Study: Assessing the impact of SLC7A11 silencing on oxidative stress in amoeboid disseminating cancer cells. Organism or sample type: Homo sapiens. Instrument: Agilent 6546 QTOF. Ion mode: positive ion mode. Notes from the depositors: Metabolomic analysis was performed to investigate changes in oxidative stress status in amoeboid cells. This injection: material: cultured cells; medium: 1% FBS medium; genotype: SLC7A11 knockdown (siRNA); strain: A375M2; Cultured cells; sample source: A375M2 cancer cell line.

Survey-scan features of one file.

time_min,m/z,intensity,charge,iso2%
0.15,604.494,2.2e4,-,-
0.15,560.468,1.9e4,-,-
0.15,569.311,7.5e3,-,-
0.15,657.362,7.2e3,-,-
0.15,329.212,6.0e3,-,-
0.15,413.265,5.0e3,-,-
0.15,701.387,4.7e3,-,-
0.17,574.458,2.0e4,1,-
0.17,101.107,1.5e4,-,-
0.17,350.890,1.3e4,-,-
0.17,104.106,9.7e3,-,-
0.17,334.913,6.4e3,-,-
0.17,480.847,6.4e3,-,-
0.17,475.322,5.9e3,-,-
0.19,282.903,1.7e4,-,-
0.19,556.368,1.4e4,-,-
0.19,266.926,7.1e3,-,-
0.19,396.883,6.5e3,-,-
0.19,542.818,4.8e3,-,-
0.19,271.211,4.7e3,-,-
0.20,474.830,1.6e4,-,-
0.20,328.896,1.6e4,-,-
0.20,218.909,1.2e4,-,-
0.20,599.362,1.1e4,1,-
0.20,458.852,1.1e4,-,-
0.20,170.927,8.8e3,-,-
0.20,182.961,8.7e3,-,-
0.20,215.920,7.9e3,-,-
0.20,355.366,6.0e3,-,-
0.20,232.889,4.9e3,-,-
0.22,128.018,2.2e4,-,-
0.22,186.006,2.1e4,-,-
0.22,162.973,1.9e4,-,-
0.22,385.170,8.1e3,-,-
0.22,125.986,6.0e3,-,-
0.22,124.939,4.8e3,-,-
0.24,140.001,1.8e4,-,-
0.24,168.912,9.6e3,-,-
0.24,100.956,8.0e3,-,-
0.24,126.967,6.1e3,-,-
0.24,277.182,4.9e3,-,-
0.25,174.877,1.7e4,-,-
0.25,210.887,6.7e3,-,-
0.25,134.099,6.4e3,-,-
0.25,145.909,5.8e3,-,-
0.25,382.821,5.2e3,-,-
0.27,143.153,9.8e3,-,-
0.27,123.091,4.6e3,-,-
0.29,116.088,5.9e3,-,-
0.29,160.923,4.8e3,-,-
0.30,160.180,2.2e4,-,-
0.30,320.851,8.6e3,-,-
0.32,252.864,1.4e4,-,-
0.32,512.776,5.0e3,-,-
0.34,120.935,1.8e4,-,-
0.34,282.891,1.3e4,1,19
0.34,109.942,9.8e3,-,-
0.34,275.866,5.4e3,-,-
0.34,273.953,4.7e3,-,-
0.35,233.890,9.9e3,-,-
0.35,224.885,9.1e3,-,-
0.35,304.885,9.1e3,-,-
0.35,258.880,6.1e3,-,-
0.35,340.844,5.5e3,-,-
0.35,185.892,4.6e3,-,-
0.37,450.808,1.3e4,-,-
0.37,118.947,1.1e4,-,-
0.37,332.858,5.0e3,-,-
0.37,205.912,4.6e3,-,-
0.39,255.943,8.9e3,-,-
0.39,456.825,7.9e3,-,-
0.39,225.901,5.9e3,-,-
0.39,332.829,5.6e3,-,-
0.40,218.888,7.2e3,-,-
0.40,648.751,7.1e3,-,-
0.42,410.816,1.0e4,-,-
0.42,642.735,6.7e3,-,-
0.42,242.915,4.6e3,-,-
0.44,632.787,7.5e3,-,-
0.44,394.847,6.5e3,-,-
0.44,197.923,5.4e3,-,-
0.45,626.768,9.5e3,-,-
0.45,321.872,6.9e3,-,-
0.45,376.901,6.5e3,-,-
0.45,394.850,5.9e3,-,-
0.45,1000.671,5.1e3,-,-
0.45,554.392,4.9e3,-,-
0.47,434.842,1.5e4,-,-
0.47,206.928,7.2e3,-,-
0.47,824.714,6.3e3,-,-
0.47,808.739,5.2e3,-,-
0.47,207.924,4.9e3,-,-
0.47,818.699,4.9e3,-,-
0.47,409.853,4.8e3,-,-
0.49,560.467,1.2e4,1,-
0.49,802.730,9.6e3,-,-
0.49,414.848,6.9e3,-,-
0.49,978.692,6.2e3,-,-
0.49,434.337,4.7e3,-,-
0.49,413.850,4.6e3,-,-
0.50,604.789,1.7e4,1,-
0.50,532.436,8.7e3,1,-
0.50,1154.653,5.0e3,-,-
0.50,394.874,4.9e3,-,-
0.52,962.726,7.5e3,-,-
0.52,354.859,6.0e3,-,-
0.54,780.752,1.3e4,-,-
0.54,466.327,7.9e3,1,-
0.54,1330.618,5.5e3,-,-
0.54,962.751,5.0e3,-,-
0.54,408.852,4.5e3,-,-
0.55,118.085,9.0e3,-,-
0.55,946.756,5.3e3,-,-
0.57,391.883,7.4e3,-,-
0.57,1138.687,6.0e3,-,-
0.59,252.143,1.4e4,-,-
0.59,198.961,1.3e4,-,-
0.59,392.883,7.7e3,-,-
0.60,766.764,1.2e4,-,-
0.60,904.780,1.2e4,-,-
0.60,1122.719,5.0e3,-,-
0.60,1490.613,4.9e3,-,-
0.60,490.840,4.5e3,-,-
0.62,528.896,1.1e4,-,-
0.62,923.004,8.7e3,-,-
0.62,880.820,6.2e3,-,-
0.62,1316.628,4.5e3,-,-
0.64,574.834,1.0e4,-,-
0.64,904.802,4.5e3,-,-
0.65,728.817,1.8e4,-,-
0.65,1254.727,7.9e3,-,-
0.65,923.006,7.5e3,-,-
0.65,1270.692,6.3e3,-,-
0.65,1294.654,5.4e3,-,-
0.69,1080.743,1.3e4,-,-
0.69,358.881,8.8e3,-,-
0.69,1102.719,8.4e3,-,-
0.69,704.859,7.9e3,-,-
0.69,1308.639,6.0e3,1,-
0.69,750.809,5.9e3,-,-
0.69,1278.684,4.8e3,-,-
0.69,114.091,4.8e3,-,-
0.70,918.768,1.8e4,-,-
0.70,405.844,1.1e4,-,-
0.70,1118.690,9.4e3,1,18
0.70,942.727,9.3e3,-,-
0.70,750.796,9.1e3,-,-
0.70,1132.677,7.6e3,-,-
0.70,1314.653,6.5e3,1,55
0.70,159.963,6.3e3,-,-
0.70,1056.784,5.8e3,-,-
0.70,603.787,4.9e3,-,-
0.72,1116.709,1.4e4,1,44
0.72,590.802,1.3e4,-,-
0.72,1078.764,1.1e4,1,-
0.72,1276.706,6.6e3,-,-
0.72,177.974,6.1e3,-,-
0.72,1452.668,5.7e3,-,-
0.72,942.748,5.0e3,-,-
0.74,1094.731,1.4e4,-,-
0.74,956.714,1.2e4,1,-
0.74,1292.672,1.1e4,1,-
0.74,926.760,9.4e3,-,-
0.74,160.964,6.6e3,-,-
0.75,726.838,1.8e4,-,-
0.77,568.846,5.9e3,-,-
0.77,110.939,5.6e3,-,-
0.79,581.807,1.3e4,1,-
0.79,178.975,6.0e3,-,-
0.80,356.892,8.6e3,1,-
0.82,948.740,4.9e3,-,-
0.82,1430.690,4.8e3,-,-
0.82,1298.686,4.7e3,-,-
0.84,902.800,1.4e4,1,-
0.84,1100.743,9.5e3,-,-
0.84,1100.755,7.2e3,-,-
0.85,946.764,7.4e3,-,-
0.87,1468.634,7.5e3,-,-
0.87,1314.653,6.3e3,-,-
0.89,394.871,8.2e3,-,-
0.89,942.727,7.0e3,-,-
0.90,764.785,2.1e4,1,-
0.90,940.747,1.9e4,1,-
0.90,398.873,1.2e4,-,-
0.90,1122.726,6.1e3,-,-
0.90,1468.615,5.7e3,-,-
0.90,1468.649,5.0e3,-,-
0.92,419.085,6.6e3,-,-
0.92,1474.654,4.6e3,-,-
0.94,924.781,1.4e4,-,-
0.94,1094.731,1.0e4,1,-
0.94,375.904,9.0e3,-,-
0.94,100.075,5.4e3,-,-
0.97,748.819,1.3e4,-,-
0.97,1138.690,7.6e3,-,-
1.02,396.895,2.0e4,-,-
1.02,962.729,8.8e3,-,-
1.04,572.857,1.6e4,-,-
1.05,942.739,5.7e3,-,-
1.09,414.847,5.4e3,-,-
